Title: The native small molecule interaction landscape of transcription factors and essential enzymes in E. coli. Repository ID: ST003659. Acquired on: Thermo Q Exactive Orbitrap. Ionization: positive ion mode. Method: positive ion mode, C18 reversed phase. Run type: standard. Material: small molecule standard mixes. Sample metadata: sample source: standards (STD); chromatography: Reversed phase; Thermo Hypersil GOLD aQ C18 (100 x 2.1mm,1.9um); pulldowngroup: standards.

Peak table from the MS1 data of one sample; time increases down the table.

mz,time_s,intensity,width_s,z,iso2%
372.233,295,2.6e5,13,1,-
299.062,296,2.6e5,8,-,-
191.143,299,3.3e5,6,1,-
273.115,302,6.3e5,5,1,14
291.126,302,4.9e5,5,1,6
259.099,302,4.2e5,5,-,-
305.141,302,3.7e5,5,1,-
277.110,302,3.6e5,5,-,-
201.185,302,3.2e5,5,-,-
244.227,308,2.6e7,8,1,1
357.279,308,1.2e6,7,1,3
530.442,308,3.3e5,5,1,-
266.209,308,2.9e5,8,1,-
309.204,309,1.4e6,6,1,-
199.169,309,5.4e5,6,1,-
425.215,310,2.9e5,5,1,-
403.233,310,2.6e5,5,1,-
302.305,311,1.0e6,10,1,-
318.300,311,4.1e5,9,1,-
420.275,315,4.9e5,7,1,-
438.285,315,4.8e5,7,1,-
258.279,316,2.6e5,9,1,-
228.232,319,6.5e5,10,1,-
273.115,321,9.2e5,4,1,12
287.131,321,7.8e5,4,1,11
215.201,321,3.0e5,7,1,-
319.157,321,2.8e5,5,-,-
205.195,322,2.4e6,5,1,-
592.542,323,6.4e5,6,1,8
286.238,324,2.8e5,6,-,-
223.064,327,6.4e5,8,-,-
237.079,327,4.2e5,8,-,-
427.246,328,9.6e5,6,1,-
429.262,328,9.2e5,15,1,4
407.279,328,8.8e5,6,1,-
405.264,328,3.6e5,6,1,-
251.047,328,2.7e5,6,-,-
448.379,331,4.6e5,6,1,-
424.363,335,3.0e5,12,1,-
285.243,335,2.7e5,8,1,-
468.390,336,6.1e5,9,1,-
512.416,336,5.6e5,12,1,6
556.442,336,3.9e5,12,1,-
600.469,336,2.7e5,12,1,-
389.269,339,8.8e5,12,1,-
427.246,344,7.8e5,6,1,-
405.264,344,3.1e5,6,1,-
475.297,345,5.1e5,14,1,-
637.306,347,3.6e6,5,1,7
654.332,347,8.1e5,5,1,8
659.288,347,6.3e5,5,1,-
371.101,348,3.5e5,7,1,14
321.261,349,4.8e5,66,-,-
482.405,352,1.2e6,10,1,5
526.432,352,9.8e5,10,1,6
438.379,352,8.1e5,10,1,5
570.458,352,6.7e5,10,1,6
443.334,352,4.8e5,10,1,-
614.484,352,4.6e5,10,1,8
658.510,352,3.1e5,10,1,-
399.308,352,3.0e5,11,1,-
487.361,352,2.8e5,10,1,-
439.357,356,9.1e5,5,1,-
226.951,356,3.4e5,9,-,-
575.340,356,2.7e5,5,1,-
330.337,357,2.7e5,13,1,-
299.062,358,1.1e6,5,-,-
297.083,358,8.8e5,6,-,-
281.051,358,3.1e5,5,-,-
409.115,358,2.7e5,6,1,17
256.263,359,3.6e6,5,1,-
323.276,367,7.7e5,101,1,-
357.281,367,2.9e5,10,1,-
353.266,368,1.7e7,6,1,2
313.273,368,1.4e7,6,1,2
331.284,368,5.7e6,6,1,2
431.209,368,1.8e6,6,1,16
239.237,368,1.1e6,6,1,-
379.262,368,5.8e5,7,1,-
452.394,368,5.8e5,11,1,-
540.447,368,5.6e5,11,1,-
271.263,368,4.3e5,7,1,-
584.473,368,4.1e5,10,1,-
374.307,368,3.9e5,7,1,-
257.247,368,3.8e5,6,1,-
348.311,368,3.6e5,6,1,-
385.203,368,3.3e5,6,1,-
421.180,368,2.8e5,7,1,36
341.287,369,8.9e5,103,1,-
496.421,369,7.3e5,11,1,6
457.350,369,3.4e5,11,1,-
628.499,369,2.7e5,11,1,-
282.279,370,2.0e6,11,1,-
518.369,373,4.1e5,4,1,-
371.101,384,1.3e6,6,1,18
338.342,384,9.6e5,7,1,-
355.070,384,7.9e5,6,1,18
355.302,384,5.1e5,77,-,-
478.178,384,3.8e5,5,1,23
406.329,384,2.7e5,6,1,-
315.232,386,2.9e5,6,1,-
329.177,389,2.3e6,7,1,3
311.167,389,2.1e6,7,1,18
343.193,389,1.3e6,7,1,6
365.285,389,9.2e5,56,1,-
271.263,389,5.9e5,7,1,-
567.407,389,3.4e5,5,1,-
375.219,389,2.5e5,7,1,-
226.951,390,5.2e5,5,-,-
381.317,390,3.3e5,44,1,-
284.295,391,3.7e6,6,1,2
517.308,392,3.3e5,6,1,-
557.209,393,7.5e5,5,1,-
310.310,395,6.9e5,7,-,-
325.292,396,1.0e7,57,1,3
379.300,396,6.4e5,45,1,-
413.344,396,3.0e5,63,-,-
381.297,397,2.6e7,6,1,3
341.305,397,1.8e7,6,1,3
359.315,397,8.5e6,6,1,3
459.240,397,2.3e6,7,1,16
267.268,397,1.3e6,7,1,-
376.342,397,7.0e5,6,1,-
407.293,397,6.9e5,7,1,-
285.278,397,6.0e5,6,1,-
299.294,397,5.4e5,7,1,-
413.235,397,4.2e5,5,1,-
449.211,397,4.0e5,6,1,40
402.338,397,3.5e5,6,1,-
712.644,397,3.3e5,7,1,-
391.284,402,2.1e7,6,1,3
413.266,402,1.4e7,6,1,4
279.159,402,2.7e6,6,1,-
491.209,402,1.1e6,6,1,20
436.342,402,9.5e5,6,1,6
167.034,402,7.9e5,6,-,-
803.542,402,4.2e5,4,1,-
163.039,402,3.3e5,6,-,-
422.326,402,2.6e5,4,-,-
371.315,404,7.3e5,6,1,-
393.298,405,4.5e5,6,1,-
552.196,405,4.1e5,5,1,30
369.318,407,5.6e5,58,-,-
489.313,408,7.5e5,6,1,-
459.302,409,1.2e6,6,1,-
358.368,409,2.9e5,17,1,-
432.331,415,2.7e5,5,1,-
585.240,416,2.8e6,6,1,4
590.195,416,7.6e5,6,1,-
357.208,417,1.8e6,6,1,-
339.198,417,1.7e6,6,1,21
371.224,417,1.1e6,6,1,7
226.951,418,1.2e6,4,-,-
312.326,418,6.2e5,6,1,-
367.300,418,5.4e5,65,1,-
299.294,418,5.0e5,7,1,-
430.913,418,3.1e5,6,-,-
307.261,418,2.8e5,5,-,-
595.584,418,2.7e5,8,1,-
329.242,418,2.5e5,4,-,-
338.341,422,2.1e6,7,1,-
219.174,422,3.8e5,6,1,-
801.552,422,3.6e5,6,1,-
492.193,424,6.1e5,10,1,25
409.329,424,2.9e5,6,-,-
494.319,427,6.9e6,5,1,5
477.293,427,5.6e6,5,1,5
499.274,427,2.5e6,5,1,5
421.230,427,1.8e6,5,1,4
365.167,427,8.6e5,5,1,-
522.350,427,3.8e5,5,1,-
253.042,427,3.5e5,5,-,-
328.321,428,4.2e5,5,-,-
271.263,430,3.8e5,8,1,-
581.568,430,3.4e5,6,1,-
639.629,431,3.8e6,37,1,-
359.333,431,5.0e5,40,1,-
383.333,432,5.2e5,67,1,66
453.441,434,2.8e5,9,1,-
587.309,436,7.9e5,7,1,8
679.448,437,4.7e5,5,1,-
613.271,439,7.5e6,5,1,4
618.226,439,2.4e6,5,1,-
638.655,443,6.0e5,18,1,-
641.633,443,5.5e5,60,-,-
566.212,443,4.6e5,8,1,30
593.598,444,1.8e7,19,1,9
615.580,444,4.7e6,19,1,10
340.357,444,2.7e5,5,-,-
651.651,444,2.6e5,18,1,-
476.198,445,1.6e6,5,1,25
369.121,445,5.8e5,5,1,14
459.171,445,4.8e5,5,1,-
481.153,445,3.8e5,5,1,21
310.310,445,3.4e5,26,-,-
443.140,445,2.7e5,5,1,-
632.276,447,1.5e6,5,1,-
654.258,447,7.2e5,5,1,-
226.951,447,6.3e5,9,-,-
365.321,447,5.5e5,9,1,-
